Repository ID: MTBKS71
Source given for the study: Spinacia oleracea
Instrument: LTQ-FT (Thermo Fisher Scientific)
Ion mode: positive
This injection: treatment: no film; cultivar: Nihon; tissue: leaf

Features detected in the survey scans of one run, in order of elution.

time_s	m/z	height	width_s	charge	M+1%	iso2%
2741	236.184	2.2e4	10	-	-	-
2741	691.051	1.7e4	8	-	-	-
2741	381.036	9.7e3	41	-	-	-
2741	394.893	8.9e3	14	-	-	-
2743	789.772	1.2e4	10	-	-	-
2743	502.590	9.8e3	6	-	-	-
2745	959.574	1.9e4	73	-	-	-
2745	776.514	7.8e3	57	-	-	-
2747	691.064	2.2e4	13	-	-	-
2747	614.281	2.0e4	42	-	-	-
2747	552.853	1.7e4	30	-	-	-
2747	368.572	1.0e4	21	-	-	-
2747	1165.672	9.1e3	45	-	-	-
2749	789.784	1.7e4	23	-	-	-
2749	502.598	1.3e4	9	-	-	-
2749	460.716	1.3e4	9	-	-	-
2751	308.001	2.2e4	35	1	25	100
2751	691.074	1.7e4	9	-	-	-
2751	552.861	1.5e4	11	-	-	-
2751	394.904	1.1e4	17	-	-	-
2751	425.281	9.8e3	19	-	-	-
2751	596.477	7.8e3	36	-	-	-
2753	654.511	2.9e4	53	-	-	-
2753	236.184	2.2e4	42	-	-	-
2753	613.468	2.1e4	55	-	-	-
2753	614.311	1.6e4	8	-	-	-
2753	853.478	1.5e4	71	-	-	-
2753	496.341	1.3e4	19	-	-	-
2753	1021.661	1.0e4	67	-	-	-
2753	552.868	8.2e3	21	-	-	-
2753	1314.624	7.9e3	48	-	-	-
2753	394.912	7.8e3	11	-	-	-
2753	1008.649	7.6e3	71	1	39	-
2753	798.603	7.4e3	47	-	-	-
2755	852.808	1.6e4	61	3	114	-
2755	775.510	1.3e4	65	-	-	-
2755	823.643	8.4e3	49	-	-	-
2757	757.527	1.8e4	59	-	-	-
2757	1105.673	1.3e4	46	-	-	-
2757	335.258	1.0e4	57	-	-	-
2757	599.411	7.9e3	55	1	35	88
2758	1055.775	2.1e4	36	1	60	24
2758	1279.713	2.0e4	75	-	-	-
2758	1134.750	1.4e4	107	-	-	-
2758	784.478	1.4e4	25	1	54	-
2758	655.514	1.4e4	47	1	25	-
2758	394.891	1.3e4	19	-	-	-
2758	965.553	8.3e3	19	2	72	-
2758	378.030	7.9e3	41	-	-	-
2760	691.052	2.0e4	15	-	-	-
2760	614.272	2.0e4	17	-	-	-
2760	552.846	1.7e4	19	-	-	-
2760	595.474	1.4e4	55	-	-	-
2760	937.551	1.3e4	59	-	-	-
2760	425.269	1.2e4	34	-	-	-
2760	1007.645	1.2e4	67	-	-	-
2760	603.434	1.1e4	57	-	-	-
2760	1261.700	8.7e3	34	1	75	-
2760	368.565	7.6e3	23	-	-	-
2762	921.403	1.3e4	42	-	-	-
2762	460.707	1.3e4	32	-	-	-
2762	502.588	1.2e4	19	-	-	-
2762	779.542	7.6e3	15	-	-	-
2764	394.896	1.2e4	19	-	-	-
2764	614.471	1.0e4	59	-	-	-
2764	968.635	8.8e3	49	1	73	-
2764	378.030	8.2e3	13	-	-	-
2764	834.575	7.3e3	36	-	-	-
2766	1103.706	2.9e4	758	-	-	-
2766	381.036	1.2e4	30	-	-	-
2766	394.885	1.1e4	9	-	-	-
2766	758.530	9.5e3	51	-	-	-
2766	853.810	8.8e3	28	-	-	-
2766	311.995	8.6e3	31	-	-	-
2766	1368.064	7.4e3	19	1	101	-
2766	814.635	7.4e3	56	-	-	-
2768	1279.212	2.6e4	84	-	-	-
2768	308.001	2.1e4	19	-	-	-
2768	1286.703	1.4e4	67	-	-	-
2768	552.837	1.2e4	8	-	-	-
2768	389.112	8.7e3	9	-	-	-
2770	583.416	1.8e4	13	1	48	-
2770	691.041	1.5e4	13	-	-	-
2772	956.625	2.5e4	78	-	-	-
2772	960.578	1.1e4	71	-	-	-
2772	1146.759	9.1e3	97	-	-	-
2772	954.575	8.9e3	75	-	-	-
2774	614.299	1.6e4	13	-	-	-
2774	789.808	1.2e4	15	-	-	-
2774	1105.715	1.1e4	15	-	-	-
2774	1022.665	8.0e3	47	-	-	-
2775	1278.710	1.6e4	75	-	-	-
2775	1280.214	1.2e4	65	-	-	-
2775	502.597	1.1e4	17	-	-	-
2775	975.548	1.0e4	75	-	-	-
2779	308.001	2.2e4	30	-	-	-
2779	378.030	7.9e3	9	-	-	-
2781	614.291	1.7e4	17	-	-	-
2781	789.793	1.4e4	32	-	-	-
2781	552.862	1.4e4	32	-	-	-
2781	394.904	1.1e4	29	-	-	-
2781	502.603	1.1e4	13	-	-	-
2781	460.721	1.0e4	11	-	-	-
2781	921.421	9.9e3	15	-	-	-
2781	425.281	9.8e3	42	-	-	-
2785	1382.100	9.5e3	10	-	-	-
2791	614.258	1.8e4	10	-	-	-
2791	691.039	1.6e4	8	-	-	-
2791	552.834	1.4e4	12	-	-	-
2791	460.697	9.8e3	12	-	-	-
2793	322.275	2.8e4	10	1	23	-
2793	236.184	2.0e4	10	-	-	-
2797	1105.679	1.1e4	8	-	-	-
2797	921.409	9.8e3	10	-	-	-
2797	1382.081	9.5e3	10	-	-	-
2803	541.282	2.2e4	68	-	-	-
2803	502.604	8.0e3	22	-	-	-
2809	603.433	1.3e4	26	-	-	-
2811	236.184	2.0e4	26	1	9	-
2811	571.474	1.7e4	102	-	-	-
2811	691.038	1.3e4	8	-	-	-
2811	789.774	1.0e4	24	-	-	-
2811	789.756	1.0e4	8	-	-	-
2811	660.425	9.2e3	18	-	-	-
2811	790.562	8.3e3	73	1	50	-
2811	460.696	7.6e3	20	-	-	-
2813	691.047	1.4e4	22	-	-	-
2815	1382.108	9.0e3	20	-	-	-
2817	599.411	9.2e3	57	-	-	-
2817	541.615	7.9e3	45	-	-	-
2819	921.390	9.1e3	29	-	-	-
2823	394.887	9.2e3	14	-	-	-
2823	425.263	8.0e3	20	-	-	-
2823	579.285	7.6e3	19	-	-	-
2825	614.266	1.4e4	31	-	-	-
2825	789.764	1.2e4	23	-	-	-
2825	552.834	1.2e4	20	-	-	-
2825	502.578	8.6e3	10	-	-	-
2829	541.282	2.2e4	16	-	-	-
2829	617.421	2.1e4	45	1	45	-
2829	614.283	1.4e4	19	-	-	-
2829	552.853	1.2e4	23	-	-	-
2829	1105.683	8.7e3	17	-	-	-
2829	378.030	7.3e3	35	-	-	-
2831	635.432	1.7e4	21	1	46	-
2831	691.060	1.5e4	12	-	-	-
2831	614.276	1.5e4	25	-	-	-
2831	469.355	1.4e4	87	1	33	-
2831	834.542	1.2e4	65	-	-	-
2831	761.518	1.1e4	75	-	-	-
2831	789.780	9.9e3	12	-	-	-
2833	552.845	1.2e4	17	-	-	-
2833	425.269	7.4e3	51	-	-	-
2835	1182.161	8.1e3	63	-	-	-
2835	583.416	8.1e3	21	1	52	-
2835	394.900	7.5e3	19	-	-	-
2836	381.036	9.6e3	96	-	-	-
2836	812.420	7.7e3	55	-	-	-
2838	309.998	1.8e4	25	-	-	-
2838	614.292	7.8e3	10	-	-	-
2838	541.616	7.4e3	23	-	-	-
2840	350.117	1.9e4	108	1	22	-
2840	691.070	1.3e4	10	-	-	-
2840	921.414	7.4e3	12	-	-	-
2842	760.515	2.5e4	75	-	-	-
2844	1071.570	1.2e4	14	3	144	-
2848	789.753	1.3e4	14	-	-	-
2848	425.262	8.3e3	12	-	-	-
2850	614.249	1.8e4	8	-	-	-
2850	552.834	1.5e4	17	-	-	-
2850	394.880	1.2e4	12	-	-	-
2850	502.572	1.1e4	18	-	-	-
2850	425.255	1.0e4	12	-	-	-
2850	311.995	7.3e3	29	-	-	-
2852	541.283	2.1e4	41	-	-	-
2854	789.765	1.2e4	12	-	-	-
2854	460.700	9.1e3	18	-	-	-
2854	394.887	8.4e3	15	-	-	-
2854	1382.040	8.2e3	18	-	-	-
2856	614.261	1.6e4	21	-	-	-
2856	502.582	1.0e4	14	-	-	-
2856	394.890	9.4e3	14	-	-	-
2858	811.920	1.9e4	141	-	-	-
2864	308.001	2.2e4	49	-	-	-
2864	236.184	2.1e4	40	-	-	-
2864	614.298	1.5e4	10	-	-	-
2864	691.085	1.5e4	12	-	-	-
2864	789.809	1.2e4	10	-	-	-
2864	353.269	1.0e4	10	-	-	-
2864	502.610	1.0e4	10	-	-	-
2864	425.286	9.5e3	8	-	-	-
2868	309.998	2.1e4	21	1	15	30
2868	691.063	1.5e4	15	-	-	-
2868	614.280	1.4e4	22	-	-	-
2868	921.408	8.7e3	22	-	-	-
2868	460.714	8.2e3	65	-	-	-
2868	615.405	7.7e3	169	-	-	-
2870	552.857	1.2e4	18	-	-	-
2870	425.275	8.7e3	10	-	-	-
2877	691.016	1.6e4	7	-	-	-
2877	552.815	1.4e4	9	-	-	-
2877	502.558	9.8e3	11	-	-	-
2877	614.245	9.8e3	7	-	-	-
2877	425.244	8.6e3	11	-	-	-
2877	460.681	7.7e3	11	-	-	-
2879	691.032	1.6e4	17	-	-	-
2879	614.254	1.6e4	20	-	-	-
2879	552.834	1.3e4	26	-	-	-
2879	502.573	9.7e3	13	-	-	-
2883	614.265	2.0e4	15	-	-	-
2883	1105.650	1.3e4	9	-	-	-
2883	425.267	1.1e4	7	-	-	-
2885	381.036	1.2e4	26	-	-	-
2885	552.825	1.0e4	11	-	-	-
2885	921.365	9.4e3	19	-	-	-
2887	1370.068	1.1e4	33	-	-	-
2887	1097.621	1.1e4	56	-	-	-
2887	1042.787	9.7e3	39	1	38	-
2887	823.644	9.4e3	44	-	-	-
2888	309.998	2.3e4	17	-	-	-
2888	552.841	1.6e4	18	-	-	-
2888	583.416	1.3e4	18	1	46	37
2888	782.563	1.3e4	97	-	-	-
2888	1490.995	9.6e3	44	-	-	-
2890	1125.542	1.4e4	50	1	69	-
2890	425.263	1.1e4	13	-	-	-
2890	764.506	9.7e3	58	-	-	-
2890	460.701	9.5e3	20	-	-	-
2890	792.565	8.9e3	31	1	55	-
2890	1104.710	8.4e3	68	-	-	-
2892	834.575	1.0e4	37	-	-	-
2892	368.563	7.2e3	33	-	-	-
2894	1369.066	2.0e4	33	-	-	-
2894	1489.992	9.8e3	52	-	-	-
2894	750.516	7.9e3	37	-	-	-
2896	758.572	2.7e4	175	-	-	-
2896	585.438	2.6e4	40	1	36	-
2896	789.779	1.9e4	22	-	-	-
2896	502.591	1.2e4	37	-	-	-
2896	921.402	1.1e4	28	-	-	-
2896	460.711	1.0e4	28	-	-	-
2896	307.227	8.6e3	22	-	-	-
2896	378.030	7.7e3	33	-	-	-
2896	311.995	7.4e3	33	-	-	-
2898	747.481	1.6e4	40	1	54	-
2898	425.274	1.1e4	29	-	-	-
2898	1358.794	9.1e3	42	-	-	-
2898	790.115	8.8e3	46	-	-	-
2898	335.259	7.9e3	28	-	-	-
2899	1368.063	2.1e4	33	-	-	-
2899	614.290	1.7e4	26	-	-	-
2899	691.076	1.7e4	7	-	-	-
2899	552.864	1.4e4	11	-	-	-
2899	789.800	1.3e4	9	-	-	-
2899	909.560	1.1e4	33	1	57	-
2899	788.609	1.0e4	39	-	-	-
2899	848.591	1.0e4	28	1	45	-
2899	1092.844	8.9e3	29	-	-	-
2901	817.560	2.8e4	44	1	51	-
2901	309.998	2.4e4	47	-	-	-
2901	1124.538	2.3e4	39	-	-	-
2901	567.442	2.3e4	39	1	39	-
2901	778.553	2.3e4	35	1	50	-
2901	806.544	1.8e4	41	1	53	-
2901	822.640	1.5e4	66	-	-	-
2901	812.619	1.5e4	72	-	-	-
2903	769.489	2.4e4	64	1	50	14
2903	691.048	2.3e4	7	-	-	-
2903	1122.541	2.1e4	42	1	72	-
2903	614.267	2.1e4	7	-	-	-
2903	729.496	2.0e4	39	1	42	18
2903	1055.776	2.0e4	31	1	66	29
2903	627.483	1.9e4	40	1	24	-
2903	1105.663	1.6e4	20	-	-	-
2903	502.585	1.5e4	9	-	-	-
2903	921.391	1.4e4	18	-	-	-
2903	394.890	1.3e4	26	-	-	-
2903	460.705	1.3e4	11	-	-	-
2903	759.575	1.3e4	120	-	-	-
2903	425.266	1.3e4	13	-	-	-
2903	1382.059	1.2e4	39	-	-	-
2903	1041.784	1.1e4	52	-	-	-
2905	308.001	2.7e4	35	-	-	-
2905	571.474	1.0e4	26	-	-	-
2905	789.447	8.1e3	20	-	-	-
2905	855.747	7.3e3	39	-	-	-
2907	614.278	1.8e4	7	-	-	-
2907	691.060	1.7e4	7	-	-	-
2907	552.847	1.6e4	35	-	-	-
2907	785.463	1.6e4	68	-	-	-
2907	311.995	7.7e3	9	-	-	-
2909	541.283	8.9e3	28	-	-	-
2909	614.258	8.5e3	22	-	-	-
2909	335.259	7.8e3	17	-	-	-
2912	614.296	1.7e4	17	-	-	-
2912	789.796	1.4e4	15	-	-	-
2912	552.864	1.4e4	15	-	-	-
2912	425.284	1.0e4	17	-	-	-
2914	236.184	2.0e4	29	-	-	-
2914	1096.618	1.5e4	58	-	-	-
2914	1101.643	7.9e3	170	-	-	-
2916	1183.668	2.3e4	64	2	110	-
2916	789.769	1.9e4	20	-	-	-
2916	425.269	1.3e4	26	-	-	-
2916	394.892	1.2e4	45	-	-	-
2916	368.567	9.7e3	90	-	-	-
2916	786.466	8.7e3	62	-	-	-
2916	1146.757	8.2e3	114	-	-	-
2918	311.995	8.4e3	31	-	-	-
2922	308.001	2.3e4	29	-	-	-
2924	552.871	1.0e4	13	-	-	-
2930	691.029	1.4e4	14	-	-	-
2930	614.250	1.4e4	14	-	-	-
2930	394.879	9.6e3	8	-	-	-
2930	502.572	9.3e3	6	-	-	-
2930	1105.626	9.0e3	31	-	-	-
2930	425.253	8.1e3	14	-	-	-
2930	460.693	7.9e3	8	-	-	-
2936	552.833	1.2e4	25	-	-	-
2937	614.259	1.4e4	14	-	-	-
2937	522.357	9.7e3	56	-	-	-
2937	394.885	9.3e3	14	-	-	-
2937	425.260	8.8e3	10	-	-	-
2937	460.699	8.1e3	10	-	-	-
2939	350.117	1.7e4	48	-	-	-
2941	381.036	8.5e3	64	-	-	-
2943	497.344	1.9e4	58	-	-	-
2943	552.842	1.2e4	18	-	-	-
2945	308.001	2.3e4	17	-	-	-
2945	811.920	1.9e4	133	-	-	-
2945	691.059	1.4e4	29	-	-	-
2945	789.780	1.1e4	19	-	-	-
2947	236.184	2.0e4	19	-	-	-
2947	309.998	1.9e4	23	-	-	-
2947	541.282	1.7e4	37	-	-	-
2947	691.034	1.3e4	12	-	-	-
2947	460.694	7.8e3	14	-	-	-
2949	691.044	1.5e4	35	-	-	-
2949	789.763	1.1e4	27	-	-	-
2949	460.705	8.2e3	47	-	-	-
2953	921.388	8.5e3	64	-	-	-
2957	614.276	1.4e4	14	-	-	-
2957	552.850	1.1e4	10	-	-	-
2957	789.778	1.1e4	10	-	-	-
2957	460.711	8.5e3	23	-	-	-
2957	394.895	8.4e3	10	-	-	-
2959	324.290	2.7e4	8	1	25	-
2959	691.054	1.5e4	25	-	-	-
2959	502.592	7.6e3	16	-	-	-
2965	502.581	7.8e3	11	-	-	-
2966	308.001	2.0e4	13	-	-	-
2968	309.998	2.2e4	8	-	-	-
2968	1105.656	9.6e3	11	-	-	-
2968	810.387	8.4e3	243	-	-	-
2970	502.586	9.4e3	39	-	-	-
2972	1066.239	1.1e4	15	3	161	-
2976	1067.240	1.2e4	13	-	-	-
2978	308.001	2.4e4	14	-	-	-
2978	541.282	1.6e4	15	-	-	-
2980	236.184	2.0e4	39	1	10	-
2980	497.344	9.1e3	17	-	-	-
2980	644.496	7.7e3	12	-	-	-
2982	309.998	2.1e4	31	-	-	-
2982	614.256	1.4e4	18	-	-	-
2982	691.034	1.4e4	16	-	-	-
2982	552.832	1.2e4	19	-	-	-
2982	789.748	1.1e4	8	-	-	-
2982	1105.637	9.0e3	12	-	-	-
2982	617.421	8.8e3	29	1	45	-
2982	921.371	8.7e3	14	-	-	-
2982	425.256	8.2e3	19	-	-	-
2984	615.406	2.7e4	25	1	46	-
2984	463.132	1.1e4	10	-	-	-
2986	599.411	1.5e4	35	1	45	-
2986	311.995	7.3e3	62	-	-	-
2990	541.282	1.5e4	18	-	-	-
2990	691.019	1.1e4	12	-	-	-
2990	614.244	1.0e4	14	-	-	-
2990	552.819	9.2e3	8	-	-	-
2992	614.265	1.5e4	16	-	-	-
2994	308.001	2.2e4	12	-	-	-
2996	691.045	1.6e4	19	-	-	-
2997	614.275	1.0e4	21	-	-	-
3001	691.059	1.3e4	12	-	-	-
3001	1084.693	1.3e4	320	-	-	-
3001	1200.769	9.4e3	107	-	-	-
3001	556.443	8.3e3	12	-	-	-
3001	1100.715	7.9e3	79	-	-	-
3001	502.596	7.9e3	14	-	-	-
3001	460.711	7.3e3	12	-	-	-
3001	741.528	7.2e3	107	-	-	-
3003	394.897	7.5e3	19	-	-	-
3007	311.995	7.7e3	27	-	-	-
3009	760.515	1.5e4	144	1	53	-
3011	691.022	1.3e4	10	-	-	-
3011	614.246	1.3e4	18	-	-	-
3011	789.737	1.0e4	12	-	-	-
3011	502.566	8.6e3	23	-	-	-
3011	460.688	8.0e3	22	-	-	-
3011	921.354	7.8e3	20	-	-	-
